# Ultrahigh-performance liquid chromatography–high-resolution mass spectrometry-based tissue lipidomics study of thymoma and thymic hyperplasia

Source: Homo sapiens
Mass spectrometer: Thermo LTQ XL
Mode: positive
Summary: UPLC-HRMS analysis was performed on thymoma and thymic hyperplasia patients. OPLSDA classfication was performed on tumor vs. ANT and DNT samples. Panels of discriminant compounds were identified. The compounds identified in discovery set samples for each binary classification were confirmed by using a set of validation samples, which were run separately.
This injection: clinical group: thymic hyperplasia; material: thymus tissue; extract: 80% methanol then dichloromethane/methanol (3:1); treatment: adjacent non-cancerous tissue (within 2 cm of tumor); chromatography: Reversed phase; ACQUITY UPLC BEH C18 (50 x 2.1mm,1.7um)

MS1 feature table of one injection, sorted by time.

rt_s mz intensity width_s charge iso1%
340 258.040 1.6e3 15 - -
341 151.061 2.6e3 28 - -
341 455.420 1.7e3 13 - -
341 163.133 1.7e3 14 - -
341 198.306 1.4e3 43 - -
343 384.315 2.3e3 91 - -
343 144.065 1.9e3 5 - -
343 393.291 1.9e3 34 - -
343 428.383 1.8e3 4 - -
343 142.050 1.6e3 28 - -
343 225.196 1.4e3 13 - -
344 137.107 2.0e3 12 - -
344 201.009 1.5e3 8 - -
344 326.269 1.5e3 20 - -
346 330.264 2.3e3 21 - -
346 200.095 2.2e3 5 - -
346 684.201 1.7e3 34 - -
346 384.392 1.7e3 23 - -
347 429.422 6.8e3 18 - -
347 200.092 5.2e3 14 - -
347 133.105 3.4e3 24 - -
347 429.344 3.2e3 11 - -
347 114.055 2.0e3 71 - -
347 432.280 2.0e3 14 - -
348 425.374 2.2e3 23 - -
348 618.252 1.6e3 7 - -
348 398.987 1.6e3 27 - -
349 471.451 1.8e3 36 - -
349 160.133 1.7e3 13 - -
349 526.395 1.4e3 22 - -
351 286.238 2.5e3 27 - -
351 458.402 2.3e3 22 - -
351 258.170 2.3e3 10 - -
351 522.596 1.9e3 25 - -
352 338.332 5.3e3 21 - -
352 429.337 3.4e3 10 - -
352 156.150 3.1e3 26 - -
352 143.154 2.6e3 28 - -
352 384.312 2.2e3 17 - -
352 457.444 2.1e3 9 - -
352 444.398 2.1e3 26 - -
352 362.326 1.8e3 22 - -
352 614.327 1.4e3 4 - -
352 139.086 1.4e3 9 - -
352 128.082 1.4e3 8 - -
353 159.149 2.7e3 45 - -
353 429.366 2.6e3 12 - -
353 127.086 1.9e3 8 - -
353 147.055 1.6e3 24 - -
354 172.133 6.3e3 66 - -
354 200.087 4.9e3 26 - -
354 431.418 2.6e3 45 - -
354 384.381 1.7e3 15 - -
354 241.503 1.5e3 8 - -
354 302.269 1.4e3 12 - -
355 800.342 2.7e3 22 - -
355 190.106 2.3e3 37 - -
355 370.295 2.3e3 16 - -
355 385.363 2.1e3 32 - -
355 369.428 1.8e3 9 - -
355 686.555 1.7e3 32 - -
355 676.679 1.6e3 14 - -
355 237.096 1.5e3 9 - -
357 139.058 2.0e3 50 - -
357 618.243 1.9e3 5 - -
357 211.093 1.8e3 12 - -
357 318.943 1.5e3 13 - -
357 319.304 1.4e3 26 - -
357 429.462 1.4e3 13 - -
358 168.123 4.8e3 73 - -
358 132.113 1.5e3 41 - -
359 709.525 2.6e3 10 - -
359 151.097 2.4e3 5 - -
359 384.377 2.4e3 33 - -
359 152.947 2.3e3 106 - -
359 352.321 2.1e3 60 - -
359 295.004 1.7e3 58 - -
360 482.368 1.5e3 15 - -
360 274.258 1.5e3 18 - -
360 476.305 1.4e3 12 - -
361 239.148 1.8e3 45 - -
361 325.220 1.5e3 8 - -
362 198.221 7.2e3 10 - -
362 200.086 4.8e3 12 - -
362 152.070 4.1e3 29 - -
362 161.071 3.9e3 34 - -
362 660.639 2.7e3 35 - -
362 425.373 2.5e3 15 - -
362 296.259 1.8e3 32 - -
362 831.888 1.7e3 9 - -
362 198.141 1.5e3 19 - -
362 310.310 1.5e3 15 - -
362 153.033 1.5e3 9 - -
362 374.362 1.4e3 11 - -
362 241.499 1.4e3 10 - -
363 429.422 6.2e3 10 1 45
363 156.138 2.2e3 55 - -
363 229.199 2.1e3 86 - -
363 188.128 1.7e3 34 - -
364 137.071 1.9e3 70 - -
